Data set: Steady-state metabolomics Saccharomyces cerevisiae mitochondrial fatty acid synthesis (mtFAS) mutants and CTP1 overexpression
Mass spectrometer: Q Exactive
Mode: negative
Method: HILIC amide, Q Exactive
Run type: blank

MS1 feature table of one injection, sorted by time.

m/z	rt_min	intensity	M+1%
131.013	4.63	1.6e6	-
280.095	4.63	1.6e6	-
262.084	4.63	1.6e6	-
120.061	4.63	1.4e6	-
197.047	4.63	1.4e6	-
172.027	4.63	1.4e6	-
121.005	4.63	1.3e6	-
201.042	4.63	1.3e6	-
211.082	4.63	1.2e6	-
213.053	4.63	1.2e6	-
225.053	4.63	1.1e6	-
143.049	4.63	1.1e6	-
157.016	4.63	1.1e6	-
210.042	4.63	1.0e6	-
227.094	4.63	1.0e6	-
206.068	4.63	1.0e6	-
80.002	4.63	1.0e6	-
236.069	4.63	1.0e6	-
145.028	4.63	9.9e5	-
220.063	4.63	9.3e5	-
108.021	4.63	6.2e6	-
82.030	4.63	5.6e6	-
82.041	4.63	5.3e6	-
131.041	4.63	4.0e6	-
104.026	4.63	3.8e6	-
99.020	4.63	3.6e6	-
130.046	4.63	3.5e6	-
81.046	4.63	3.0e6	-
102.010	4.63	2.9e6	-
79.030	4.63	2.7e6	-
97.005	4.63	2.4e6	-
77.014	4.63	2.2e6	-
122.056	4.63	2.0e6	-
133.056	4.63	1.2e6	-
124.056	4.63	9.5e5	-
118.045	4.64	1.1e6	-
93.021	4.64	1.1e6	-
134.047	4.65	1.0e6	-
107.038	4.67	5.6e6	-
82.030	4.67	4.8e6	-
108.040	4.67	4.0e6	-
158.055	4.67	2.9e6	-
97.005	4.67	2.3e6	-
108.034	4.67	1.3e6	-
120.061	4.67	1.3e6	-
185.058	4.67	1.2e6	-
82.041	4.68	4.7e6	-
135.040	4.68	1.4e6	-
103.018	4.68	1.4e6	-
92.014	4.68	1.1e6	-
132.061	4.69	2.6e6	-
291.111	4.69	2.5e6	-
317.127	4.69	1.4e6	-
224.058	4.69	1.2e6	-
330.122	4.69	1.0e6	-
344.137	4.69	9.6e5	-
204.078	4.69	9.4e5	-
252.100	4.69	5.9e6	-
82.030	4.69	4.3e6	-
279.111	4.69	1.7e6	-
282.111	4.69	1.5e6	-
216.053	4.69	1.4e6	-
251.068	4.69	1.3e6	-
221.058	4.69	1.2e6	-
228.053	4.69	1.2e6	-
242.068	4.69	1.0e6	-
259.095	4.69	9.4e5	-
209.058	4.69	1.3e6	-
173.058	4.69	1.1e6	-
194.047	4.70	1.2e6	-
82.030	4.72	4.7e6	-
82.041	4.72	4.5e6	-
106.037	4.72	2.6e6	-
106.045	4.73	6.3e6	-
106.005	4.73	1.8e6	-
120.061	4.73	1.5e6	-
106.048	4.73	1.3e6	-
132.034	4.73	1.1e6	-
175.099	4.73	1.5e6	-
217.084	4.73	1.3e6	-
321.121	4.73	1.1e6	-
101.000	4.74	1.2e6	-
135.971	4.74	1.2e6	-
82.041	4.75	4.1e6	-
82.030	4.75	3.4e6	-
120.061	4.76	1.5e6	-
117.021	4.76	6.4e6	-
121.028	4.76	5.3e6	-
124.015	4.76	4.2e6	-
132.021	4.76	4.0e6	-
144.021	4.76	3.5e6	-
118.005	4.76	3.3e6	-
111.020	4.76	3.3e6	-
102.010	4.76	3.1e6	-
133.016	4.76	3.1e6	-
145.016	4.76	3.0e6	-
97.005	4.76	2.8e6	-
94.005	4.76	1.9e6	-
103.018	4.76	1.8e6	-
175.026	4.76	1.8e6	-
80.002	4.76	1.6e6	-
136.015	4.76	1.6e6	-
120.044	4.76	1.4e6	-
204.053	4.76	1.2e6	-
123.040	4.76	1.2e6	-
169.040	4.76	1.1e6	-
92.029	4.76	1.1e6	-
105.034	4.76	1.1e6	-
109.005	4.76	1.0e6	-
162.042	4.76	1.0e6	-
163.026	4.76	1.0e6	-
118.045	4.76	9.8e5	-
141.021	4.77	5.1e6	-
144.044	4.77	3.6e6	-
119.045	4.77	2.9e6	-
106.046	4.77	2.6e6	-
171.031	4.77	2.1e6	-
250.084	4.77	1.9e6	-
108.034	4.77	1.5e6	-
123.031	4.77	1.4e6	-
117.029	4.77	1.4e6	-
128.026	4.77	1.3e6	-
183.042	4.77	1.2e6	-
148.015	4.77	1.2e6	-
145.040	4.77	1.2e6	-
145.028	4.77	9.3e5	-
212.077	4.78	1.2e6	-
197.066	4.78	1.0e6	-
199.099	4.79	1.4e6	-
202.110	4.79	1.3e6	-
188.047	4.79	1.1e6	-
318.122	4.79	9.5e5	-
303.111	4.80	1.6e6	-
293.127	4.80	1.5e6	-
291.111	4.80	1.7e6	-
280.095	4.80	1.2e6	-
292.131	4.80	9.4e5	-
279.111	4.80	2.0e6	-
265.084	4.80	1.2e6	-
112.986	4.80	1.0e6	-
106.035	4.82	1.3e6	-
106.038	4.83	6.2e6	-
81.046	4.83	4.4e6	-
104.026	4.83	4.3e6	-
99.020	4.83	4.2e6	-
123.020	4.83	3.5e6	-
121.056	4.83	2.7e6	-
120.061	4.83	2.5e6	-
106.049	4.83	2.2e6	-
119.049	4.83	1.9e6	-
106.005	4.83	1.6e6	-
134.056	4.83	1.6e6	-
106.078	4.83	1.2e6	-
101.000	4.83	1.2e6	-
106.038	4.84	6.5e6	-
117.021	4.84	5.8e6	-
108.021	4.84	5.8e6	-
141.021	4.84	4.7e6	-
121.028	4.84	4.3e6	-
146.056	4.84	3.8e6	-
144.044	4.84	3.6e6	-
106.036	4.84	3.3e6	-
97.005	4.84	3.1e6	-
124.015	4.84	2.9e6	-
146.047	4.84	2.8e6	-
102.010	4.84	2.7e6	-
114.010	4.84	2.5e6	-
156.032	4.84	2.4e6	-
133.016	4.84	2.3e6	-
173.066	4.84	2.1e6	-
129.034	4.84	1.9e6	-
160.015	4.84	1.1e6	-
103.018	4.85	1.7e6	-
80.002	4.85	1.0e6	-
106.046	4.86	4.8e6	-
106.037	4.86	3.6e6	-
81.046	4.86	2.7e6	-
186.086	4.86	1.4e6	-
82.041	4.87	4.7e6	-
81.046	4.87	2.4e6	-
129.033	4.87	2.0e6	-
167.036	4.87	1.9e6	-
133.056	4.87	1.4e6	-
211.063	4.87	1.3e6	-
238.093	4.87	1.2e6	-
106.046	4.87	2.4e6	-
114.010	4.87	1.7e6	-
164.066	4.87	1.3e6	-
107.013	4.87	1.1e6	-
283.264	4.88	1.9e6	-
82.041	4.91	3.3e6	-
168.032	4.92	1.4e6	-
91.013	4.92	1.4e6	-
156.040	4.92	9.6e5	-
107.038	4.93	5.5e6	-
82.041	4.93	5.0e6	-
106.038	4.93	4.3e6	-
135.031	4.93	3.8e6	-
81.046	4.93	2.7e6	-
162.031	4.93	2.0e6	-
